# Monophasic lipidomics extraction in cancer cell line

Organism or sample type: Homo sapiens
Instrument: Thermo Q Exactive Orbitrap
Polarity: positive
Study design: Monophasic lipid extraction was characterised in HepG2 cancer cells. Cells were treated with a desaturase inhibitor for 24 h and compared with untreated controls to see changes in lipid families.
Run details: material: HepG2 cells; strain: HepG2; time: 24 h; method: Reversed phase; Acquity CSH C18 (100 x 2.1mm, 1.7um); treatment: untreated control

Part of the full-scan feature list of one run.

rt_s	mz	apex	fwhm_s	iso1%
461	866.5760	1.5e6	5	-
461	523.4722	4.7e5	4	-
462	804.5524	3.0e6	5	71
462	932.6101	1.2e6	5	-
462	811.5921	1.2e6	11	-
463	698.5593	3.4e6	4	-
463	354.2846	1.1e6	6	-
464	852.5146	3.0e6	8	50
464	819.6614	1.7e6	9	-
465	858.5227	4.2e6	5	70
465	833.6708	1.5e6	12	-
465	638.4757	1.1e6	12	-
466	732.0490	5.6e6	6	51
466	651.5368	3.9e6	6	44
466	743.5464	2.3e6	7	105
466	1109.8197	1.5e6	4	-
466	652.4999	9.8e5	7	-
467	244.9384	3.8e6	6	-
467	732.0140	2.6e6	8	-
467	243.9732	1.6e6	7	-
467	244.9452	5.1e5	6	-
468	770.5126	2.9e6	8	42
469	892.5929	5.0e6	12	41
469	510.4887	3.4e6	6	-
469	492.4772	2.0e6	5	-
469	732.7564	1.3e6	6	-
469	875.5656	1.0e6	11	-
470	623.5028	3.6e6	5	58
470	736.5124	1.8e6	4	-
470	392.2878	3.3e5	5	-
471	804.5481	2.1e6	5	-
471	758.0019	1.6e6	6	-
471	605.5418	1.2e6	9	-
472	759.1175	3.3e6	6	42
472	909.5456	2.2e6	5	48
473	758.0358	2.2e6	9	49
473	732.7170	7.7e5	6	-
474	728.5248	4.1e6	7	56
474	913.5782	1.7e6	6	-
474	653.5494	1.6e6	4	-
475	649.5206	4.1e6	5	49
475	641.5495	1.7e6	6	-
475	830.5675	1.6e6	7	-
475	791.4643	1.6e6	4	-
475	734.6149	1.4e6	6	-
475	901.5771	1.2e6	6	-
475	757.0555	8.0e5	7	-
476	748.5512	1.8e6	4	-
476	732.7556	6.5e5	5	-
477	852.5136	1.8e6	6	-
477	733.0470	1.8e6	5	-
477	599.5028	1.7e6	5	-
477	845.6140	9.0e5	4	-
478	682.5618	3.6e6	4	53
478	536.5038	2.4e6	4	-
478	771.5122	1.4e6	4	-
478	518.4938	1.2e6	4	-
478	727.5743	1.1e6	4	-
479	749.5319	4.6e6	5	-
479	864.6414	4.3e6	5	58
479	868.5914	2.1e6	6	39
479	800.5428	1.6e6	11	52
479	911.5652	8.9e5	6	-
479	520.5093	8.6e5	7	-
480	700.2360	4.3e6	5	67
480	796.5248	2.0e6	13	54
480	854.5774	1.9e6	5	-
480	769.5585	1.5e6	6	-
480	889.7025	1.1e6	6	57
480	591.5349	6.5e5	5	-
481	834.5237	4.3e6	5	43
481	630.5537	3.7e6	9	-
481	758.0152	3.3e6	5	46
481	759.1070	3.1e6	4	49
481	878.5315	2.2e6	6	72
481	845.6744	1.7e6	7	51
481	759.6850	1.3e6	5	-
481	802.6074	1.1e6	5	-
481	859.6874	9.9e5	5	-
481	871.6285	9.0e5	13	-
481	704.5245	7.3e5	4	-
483	712.4890	3.0e6	5	-
483	816.5896	2.4e6	6	52
483	653.5516	6.4e5	5	-
484	549.4882	4.5e6	5	27
484	860.5411	1.3e6	4	-
485	748.5488	5.5e5	4	-
486	690.5421	5.9e6	4	46
486	599.5034	4.8e6	5	49
486	842.5675	1.9e6	4	47
486	783.9982	1.3e6	6	-
486	827.6318	1.3e6	4	-
486	822.5357	8.5e5	6	-
486	842.6472	7.8e5	4	-
487	846.6032	4.0e6	6	48
487	731.6068	2.8e6	11	-
487	785.1551	1.7e6	5	143
487	828.6287	1.2e6	9	-
487	826.5544	1.0e6	7	-
487	915.7126	9.2e5	14	-
